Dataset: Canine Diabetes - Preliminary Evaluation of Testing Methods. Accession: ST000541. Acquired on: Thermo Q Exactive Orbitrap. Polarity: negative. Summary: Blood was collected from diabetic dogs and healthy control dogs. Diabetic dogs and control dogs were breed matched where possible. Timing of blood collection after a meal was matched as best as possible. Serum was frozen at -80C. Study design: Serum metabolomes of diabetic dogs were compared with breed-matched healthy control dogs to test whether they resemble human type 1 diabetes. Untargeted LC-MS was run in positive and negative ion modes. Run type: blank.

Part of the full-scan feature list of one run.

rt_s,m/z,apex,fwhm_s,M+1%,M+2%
82,308.915,3.6e4,15,-,-
82,144.977,3.0e4,6,-,-
82,92.007,1.7e5,7,-,-
83,231.955,4.0e4,40,-,-
83,100.988,1.1e5,9,-,-
84,89.077,6.7e4,2,-,-
84,156.895,2.4e4,1,-,-
85,182.896,2.7e4,3,-,-
85,88.901,4.1e4,3,-,-
86,242.906,2.5e4,4,-,-
88,210.914,2.7e4,2,-,-
89,100.988,1.2e5,11,-,-
89,89.075,1.1e5,1,-,-
89,84.009,6.2e4,12,-,-
90,88.899,7.7e4,3,-,-
90,89.077,4.7e4,1,-,-
91,147.030,2.4e4,3,-,-
91,346.887,2.5e4,3,-,-
91,186.917,2.5e4,11,-,-
92,150.983,3.4e4,18,-,-
92,318.870,2.6e4,2,-,-
93,88.901,5.4e4,4,-,-
94,88.899,6.7e4,4,-,-
94,450.841,2.4e4,4,-,-
95,222.936,1.1e5,304,-,-
95,215.005,3.0e4,2,-,-
95,118.966,2.7e4,5,-,-
96,89.077,5.2e4,3,-,-
97,100.988,1.3e5,5,-,-
97,88.899,7.8e4,1,-,-
98,244.928,2.7e4,5,-,-
99,99.020,2.7e4,3,-,-
100,89.077,4.9e4,2,-,-
100,204.957,2.5e4,3,-,-
101,110.025,2.5e4,4,-,-
101,199.805,2.5e4,5,-,-
101,92.007,1.6e5,3,-,-
102,88.899,8.7e4,2,-,-
103,89.075,1.2e5,2,-,-
103,88.901,5.7e4,3,-,-
104,242.906,2.5e4,3,-,-
105,84.009,6.2e4,10,-,-
105,149.009,3.5e4,8,-,-
106,176.936,8.1e4,338,-,-
106,230.956,3.0e4,4,-,-
106,146.923,2.7e4,9,-,-
107,92.025,3.8e4,13,-,-
108,128.035,8.3e4,4,-,-
108,88.899,7.3e4,7,-,-
110,88.901,4.8e4,8,-,-
111,244.929,2.7e4,3,-,-
111,89.077,6.4e4,6,-,-
111,115.004,3.1e4,4,-,-
112,144.992,3.0e4,6,-,-
112,92.007,1.5e5,1,-,-
113,89.075,9.1e4,1,-,-
114,92.007,1.7e5,3,-,-
114,191.020,7.1e4,3,-,-
114,256.901,4.0e4,25,-,-
115,118.966,2.7e4,2,-,-
115,127.999,2.4e4,1,-,-
117,89.075,7.7e4,2,-,-
117,100.988,1.3e5,20,-,-
117,219.949,3.2e4,16,-,-
118,88.900,6.6e4,3,-,-
118,524.863,2.7e4,7,-,-
118,114.990,2.4e4,9,-,-
119,146.923,2.5e4,1,-,-
120,208.937,5.6e4,19,-,-
120,308.915,3.8e4,2,-,-
120,78.959,2.9e4,2,-,-
121,144.945,4.2e4,8,-,-
121,263.939,4.0e4,18,-,-
121,99.020,3.0e4,2,-,-
121,299.918,3.3e4,8,-,-
122,260.897,3.2e4,8,-,-
122,164.947,2.4e4,8,-,-
122,340.937,3.5e4,10,-,-
122,90.980,2.8e4,8,-,-
122,210.914,2.9e4,2,-,-
122,440.885,3.0e4,10,-,-
123,100.988,1.3e5,6,-,-
123,88.899,7.4e4,2,-,-
124,89.075,9.9e4,2,-,-
124,110.025,2.9e4,1,-,-
124,242.906,2.6e4,2,-,-
124,88.901,5.1e4,3,-,-
124,211.981,2.6e4,7,-,-
124,227.900,2.5e4,5,-,-
125,97.004,2.9e4,3,-,-
125,524.863,2.5e4,10,-,-
126,118.966,2.7e4,1,-,-
126,419.906,2.4e4,4,-,-
126,334.877,2.7e4,2,-,-
127,89.011,1.5e5,2,-,-
128,100.988,1.3e5,4,-,-
128,91.026,2.7e4,95,-,-
129,90.980,2.9e4,7,-,-
129,144.992,3.1e4,10,-,-
130,308.931,3.0e4,4,-,-
130,88.899,5.8e4,2,-,-
131,89.075,6.5e4,2,-,-
131,99.020,2.5e4,2,-,-
131,162.893,2.4e4,1,-,-
132,146.009,3.1e4,6,-,-
132,100.988,1.4e5,3,-,-
133,90.980,2.8e4,38,-,-
135,88.899,7.3e4,2,-,-
135,142.975,2.6e4,1,-,-
135,100.988,1.4e5,13,-,-
135,313.946,2.9e4,7,-,-
136,117.019,8.4e4,5,-,-
136,244.928,2.9e4,3,-,-
137,103.040,3.8e4,9,-,-
137,180.881,3.1e4,15,-,-
137,157.979,3.5e4,12,-,-
138,240.910,9.5e4,307,-,-
138,118.992,3.2e4,10,-,-
140,88.899,1.2e5,2,-,-
140,89.077,7.5e4,1,-,-
141,320.886,3.0e4,10,-,-
141,78.959,2.9e4,2,-,-
142,204.957,2.7e4,2,-,-
142,89.011,1.6e5,2,-,-
143,89.077,1.0e5,1,-,-
143,88.901,8.2e4,5,-,-
144,210.914,2.6e4,1,-,-
144,89.075,1.4e5,3,-,-
145,254.884,4.2e4,3,-,-
146,146.923,2.5e4,3,-,-
146,346.887,2.6e4,1,-,-
146,228.941,2.5e4,8,-,-
148,92.007,1.6e5,3,-,-
149,89.077,4.6e4,3,-,-
149,310.917,2.4e4,3,-,-
150,94.980,2.7e4,3,-,-
151,89.011,1.6e5,3,-,-
151,366.861,2.4e4,1,-,-
152,131.999,2.7e4,2,-,-
152,230.955,2.6e4,1,-,-
153,89.075,1.5e5,2,-,-
153,229.916,3.2e4,28,-,-
153,91.995,2.4e4,4,-,-
153,100.988,1.6e5,9,-,-
153,88.899,1.3e5,3,-,-
153,230.976,3.9e4,6,-,-
153,89.077,6.6e4,3,-,-
153,524.863,2.8e4,11,-,-
154,230.898,2.4e4,4,-,-
155,91.026,2.7e4,6,-,-
155,89.075,1.1e5,1,-,-
155,88.901,5.6e4,2,-,-
157,252.984,2.8e4,8,-,-
159,146.009,2.8e4,7,-,-
160,118.992,2.9e4,25,-,-
160,89.075,1.1e5,2,-,-
161,100.988,1.5e5,17,-,-
161,88.901,7.4e4,4,-,-
161,231.895,4.0e4,4,-,-
162,97.004,2.4e4,3,-,-
162,204.957,2.5e4,1,-,-
164,89.077,8.5e4,1,-,-
164,78.959,2.5e4,2,-,-
165,230.955,3.4e4,7,-,-
165,156.963,4.4e4,349,-,-
166,88.899,1.0e5,2,-,-
166,89.077,5.0e4,1,-,-
166,110.025,2.6e4,3,-,-
167,89.075,1.3e5,3,-,-
167,88.901,9.0e4,2,-,-
167,120.002,4.1e4,3,-,-
167,260.897,2.8e4,3,-,-
168,419.906,2.5e4,1,-,-
169,226.928,2.4e4,3,-,-
171,96.960,1.5e5,21,-,-
171,256.901,3.5e4,12,-,-
172,89.075,1.3e5,3,-,-
172,88.899,1.0e5,2,-,-
172,266.945,2.7e4,4,-,-
172,221.941,9.1e4,305,-,-
172,88.901,9.0e4,1,-,-
172,89.077,7.6e4,1,-,-
172,149.009,3.3e4,1,-,-
172,310.918,2.8e4,2,-,-
172,114.990,2.8e4,2,-,-
173,307.929,1.0e5,317,-,-
173,334.877,3.2e4,1,-,-
174,320.886,2.6e4,7,-,-
176,358.948,2.5e4,1,-,-
176,298.871,2.9e4,1,-,-
177,91.026,2.7e4,13,-,-
177,89.075,9.0e4,1,-,-
178,89.077,7.2e4,2,-,-
178,88.901,6.6e4,3,-,-
178,219.949,3.4e4,13,-,-
179,440.885,3.0e4,10,-,-
180,88.901,4.4e4,5,-,-
181,229.916,2.7e4,2,-,-
181,100.988,1.5e5,16,-,-
183,434.870,2.5e4,4,-,-
183,323.900,2.4e4,2,-,-
184,92.007,1.7e5,2,-,-
185,88.899,7.0e4,5,-,-
185,91.027,2.4e4,3,-,-
186,346.887,2.8e4,3,-,-
186,110.025,2.5e4,1,-,-
186,88.901,4.8e4,2,-,-
187,89.077,4.8e4,5,-,-
187,211.981,2.4e4,2,-,-
189,313.946,2.9e4,10,-,-
190,229.963,2.7e4,6,-,-
190,88.899,5.4e4,5,-,-
191,99.008,3.4e4,4,-,-
192,290.933,3.1e4,6,-,-
192,89.077,3.5e4,1,-,-
192,100.988,1.4e5,12,-,-
192,530.880,4.8e4,60,-,-
193,96.960,1.4e5,262,-,-
194,211.981,2.4e4,5,-,-
195,318.870,2.5e4,3,-,-
195,170.942,4.0e4,30,-,-
196,196.941,2.5e4,6,-,-
196,440.885,3.1e4,4,-,-
196,226.928,2.6e4,7,-,-
197,227.900,2.4e4,3,-,-
197,230.956,2.9e4,3,-,-
198,152.959,4.2e4,31,-,-
198,252.984,2.9e4,2,-,-
200,90.980,2.9e4,23,-,-
200,102.949,3.1e4,51,-,-
201,180.881,2.9e4,6,-,-
201,188.933,2.7e4,2,-,-
201,97.004,2.8e4,3,-,-
202,92.928,2.7e4,4,-,-
202,100.988,1.5e5,10,-,-
202,88.901,7.8e4,2,-,-
204,320.886,2.9e4,6,-,-
204,89.075,1.1e5,2,-,-
205,88.899,1.1e5,1,-,-
205,89.077,8.7e4,1,-,-
205,242.906,2.8e4,1,-,-
206,231.955,3.0e4,8,-,-
207,244.928,2.8e4,1,-,-
207,78.959,2.6e4,3,-,-
207,146.009,2.4e4,3,-,-
208,170.921,2.5e4,4,-,-
209,434.870,2.7e4,2,-,-
210,524.863,3.1e4,9,-,-
210,229.963,2.7e4,6,-,-
210,89.077,3.2e4,2,-,-
211,118.992,2.7e4,6,-,-
211,89.075,9.2e4,2,-,-
211,88.899,7.9e4,1,-,-
212,100.988,1.4e5,5,-,-
212,242.906,2.6e4,4,-,-
213,89.076,5.7e4,2,-,-
213,204.957,2.5e4,2,-,-
214,118.992,2.8e4,13,-,-
215,88.899,9.7e4,2,-,-
216,89.075,1.4e5,2,-,-
216,88.901,1.2e5,2,-,-
217,316.948,2.5e4,1,-,-
218,258.915,3.7e4,4,-,-
218,244.929,3.4e4,2,-,-
219,146.009,2.8e4,6,-,-
220,89.075,1.5e5,2,-,-
220,197.940,2.7e4,2,-,-
220,89.024,1.5e5,130,-,-
220,88.899,1.1e5,3,-,-
220,88.901,6.6e4,2,-,-
220,434.869,2.7e4,3,-,-
221,161.046,2.5e4,2,-,-
221,100.988,1.6e5,10,-,-
221,115.040,3.6e4,9,-,-
222,128.035,3.0e4,7,-,-
222,114.990,2.6e4,2,-,-
223,117.019,4.0e4,3,-,-
223,89.075,7.5e4,1,-,-
225,308.930,3.4e4,14,-,-
225,89.077,4.3e4,2,-,-
225,88.901,3.5e4,1,-,-
225,310.932,3.3e4,11,-,-
226,216.930,1.6e5,318,-,-
227,100.988,1.3e5,2,-,-
227,350.891,2.5e4,2,-,-
228,229.963,2.9e4,5,-,-
228,89.075,6.8e4,2,-,-
229,88.899,7.8e4,1,-,-
229,100.988,1.3e5,3,-,-
229,252.984,2.5e4,7,-,-
230,94.924,2.8e4,1,-,-
230,92.928,2.7e4,4,-,-
230,266.945,2.5e4,7,-,-
231,310.917,3.3e4,2,-,-
231,196.941,3.0e4,2,-,-
231,89.076,9.4e4,1,-,-
231,88.901,5.4e4,1,-,-
231,310.932,3.4e4,6,-,-
232,188.933,2.4e4,1,-,-
232,313.946,3.2e4,1,-,-
233,100.988,1.5e5,3,-,-
233,231.931,2.9e4,2,-,-
233,320.886,2.6e4,2,-,-
234,150.963,1.1e5,314,-,-
234,89.075,6.6e4,2,-,-
234,88.901,3.2e4,2,-,-
234,308.915,3.8e4,3,-,-
234,256.901,3.2e4,15,-,-
235,340.937,4.1e4,15,-,-
236,150.983,3.2e4,2,-,-
238,88.899,5.6e4,3,-,-
239,118.992,3.1e4,60,-,-
239,260.897,2.7e4,6,-,-
239,88.901,3.0e4,3,-,-
239,244.928,2.9e4,3,-,-
239,94.980,2.8e4,9,-,-
240,226.928,2.7e4,2,-,-
240,258.915,3.3e4,8,-,-
240,195.811,3.0e4,4,-,-
241,100.988,1.6e5,17,-,-
241,161.046,3.0e4,2,-,-
242,90.980,3.0e4,7,-,-
242,270.994,3.4e4,3,-,-
243,103.040,2.8e4,4,-,-
243,149.009,2.6e4,4,-,-
243,89.075,8.0e4,2,-,-
243,88.899,7.7e4,1,-,-
243,102.020,2.8e4,21,-,-
244,101.007,2.7e4,10,-,-
244,252.984,2.8e4,4,-,-
244,197.808,4.0e4,11,-,-
244,144.992,2.8e4,7,-,-
245,115.040,2.8e4,2,-,-
245,90.980,2.7e4,5,-,-
246,89.075,8.9e4,2,-,-
247,112.004,2.7e4,6,-,-
247,334.877,2.7e4,1,-,-
249,89.077,6.0e4,1,-,-
249,258.915,3.3e4,6,-,-
249,180.881,3.1e4,9,-,-
249,298.871,2.6e4,2,-,-
251,88.899,8.4e4,2,-,-
251,89.075,1.3e5,2,-,-
253,226.928,2.8e4,2,-,-
254,334.877,2.4e4,3,-,-
254,100.988,1.5e5,6,-,-
254,196.941,2.7e4,2,-,-
255,88.899,9.0e4,2,-,-
255,149.009,2.8e4,2,-,-
255,238.892,2.4e4,2,-,-
256,290.948,5.3e4,305,-,-
256,89.075,9.7e4,3,-,-
257,88.901,8.5e4,1,-,-
257,103.999,2.4e4,1,-,-
257,89.076,8.2e4,2,-,-
257,117.019,4.8e4,3,-,-
257,90.980,2.8e4,12,-,-
257,231.955,3.6e4,3,-,-
257,244.928,2.6e4,13,-,-
257,302.898,4.2e4,11,-,-
258,254.884,3.3e4,36,-,-
259,114.990,2.8e4,4,-,-
259,88.901,6.2e4,3,-,-
261,89.075,1.3e5,6,-,-
261,88.899,1.2e5,2,-,-
261,270.994,2.7e4,3,-,-
262,89.077,5.4e4,1,-,-
262,91.026,3.2e4,30,-,-
262,195.811,2.7e4,2,-,-
262,78.959,2.5e4,5,-,-
263,320.886,3.0e4,1,-,-
264,524.863,3.4e4,8,-,-
264,89.077,3.7e4,1,-,-
264,90.981,2.9e4,2,-,-
264,114.990,2.7e4,3,-,-
266,100.988,1.4e5,13,-,-
266,88.901,3.5e4,2,-,-
267,90.980,2.6e4,3,-,-
267,224.963,7.6e4,385,-,-
267,97.004,2.5e4,1,-,-
267,154.898,2.4e4,1,-,-
268,88.899,8.3e4,2,-,-
268,88.901,3.2e4,1,-,-
268,229.916,2.9e4,22,-,-
269,128.035,2.9e4,6,-,-
269,290.933,2.8e4,6,-,-
269,308.915,3.6e4,6,-,-
269,242.906,3.1e4,4,-,-
270,440.885,3.1e4,13,-,-
271,144.992,2.6e4,4,-,-
272,88.901,2.5e4,1,-,-
272,150.983,2.8e4,4,-,-
272,244.928,3.1e4,8,-,-
273,89.075,8.1e4,2,-,-
273,88.899,7.8e4,1,-,-
274,196.921,1.1e5,325,-,-
274,144.978,4.0e4,26,-,-
274,102.949,2.8e4,23,-,-
275,88.899,5.0e4,1,-,-
275,310.932,2.9e4,4,-,-
